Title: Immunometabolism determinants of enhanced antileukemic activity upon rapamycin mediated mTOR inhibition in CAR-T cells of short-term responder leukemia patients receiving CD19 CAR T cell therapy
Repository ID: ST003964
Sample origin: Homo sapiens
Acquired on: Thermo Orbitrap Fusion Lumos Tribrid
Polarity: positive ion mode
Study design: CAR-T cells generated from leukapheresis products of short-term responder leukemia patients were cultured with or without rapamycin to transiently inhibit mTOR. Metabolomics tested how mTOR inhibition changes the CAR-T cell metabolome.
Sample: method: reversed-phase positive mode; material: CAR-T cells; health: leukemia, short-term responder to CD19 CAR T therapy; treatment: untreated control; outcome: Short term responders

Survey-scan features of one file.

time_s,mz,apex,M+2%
60,767.841,8.3e5,-
60,696.845,8.1e5,-
60,1099.785,8.0e5,-
60,801.834,8.0e5,-
60,665.860,7.5e5,-
60,903.816,7.3e5,-
60,356.908,5.9e5,-
60,492.883,5.8e5,-
60,760.355,5.6e5,-
60,726.361,5.6e5,-
60,964.317,5.6e5,-
60,560.870,5.3e5,-
60,304.895,5.3e5,-
60,440.869,4.0e5,-
60,725.860,2.1e6,-
60,997.809,1.5e6,-
60,623.879,1.2e6,-
60,699.854,1.1e6,-
60,835.828,9.6e5,-
60,1031.800,8.8e5,-
60,1088.792,8.1e5,-
60,597.873,7.7e5,-
60,862.335,7.3e5,-
60,971.802,6.8e5,-
60,1039.790,6.5e5,-
60,832.819,6.2e5,-
60,764.832,6.1e5,-
60,945.797,5.7e5,-
60,794.349,5.6e5,-
60,896.329,5.5e5,-
60,900.806,5.4e5,-
60,555.892,5.2e5,-
60,1209.756,4.6e5,-
60,1073.782,4.5e5,-
61,1020.805,1.2e6,-
61,869.821,7.9e5,-
61,937.808,6.7e5,-
61,217.105,5.6e5,-
61,995.805,4.6e5,-
61,673.847,4.0e5,-
62,1065.797,1.4e6,-
62,1133.783,1.0e6,-
62,209.078,7.5e5,-
62,1005.797,5.2e5,-
62,1156.778,5.2e5,-
62,629.862,5.0e5,-
62,1356.729,1.9e6,-
62,997.475,1.7e6,-
62,1088.124,1.7e6,-
62,1206.761,1.3e6,-
62,1145.782,1.1e6,-
62,980.805,1.1e6,-
62,1139.442,1.0e6,-
62,1003.468,9.7e5,-
62,1201.435,7.8e5,-
62,1252.752,6.7e5,-
63,1184.098,1.9e6,-
63,1212.086,1.8e6,-
63,1139.108,1.7e6,-
63,1043.134,1.4e6,-
63,1048.792,1.0e6,-
63,1235.082,9.4e5,-
63,1349.244,8.7e5,-
63,952.485,7.3e5,-
63,1088.458,6.8e5,-
63,861.501,6.4e5,-
63,226.941,1.6e6,-
63,1187.262,1.6e6,-
63,1003.134,1.6e6,-
63,1104.099,1.5e6,-
63,929.488,1.4e6,-
63,1229.424,1.3e6,-
63,1133.449,1.3e6,-
63,952.150,1.2e6,-
63,1247.263,1.1e6,-
63,1484.709,1.0e6,-
63,235.057,9.2e5,-
63,173.078,8.8e5,-
63,917.475,8.5e5,-
63,1325.396,6.1e5,-
63,1393.384,5.6e5,-
64,1189.424,2.1e6,-
64,1322.735,2.0e6,-
64,1166.760,1.9e6,-
64,1179.275,1.8e6,-
64,1020.137,1.7e6,-
64,1234.747,1.6e6,-
64,1071.121,1.6e6,-
64,1382.734,1.5e6,-
64,1008.459,1.5e6,-
64,1390.722,1.5e6,-
64,1134.747,1.4e6,-
64,1221.257,1.4e6,-
64,1297.412,1.4e6,-
64,968.124,1.4e6,-
64,1172.086,1.3e6,-
64,1116.446,1.3e6,-
64,1076.445,1.3e6,-
64,1082.104,1.3e6,-
64,1093.269,1.3e6,-
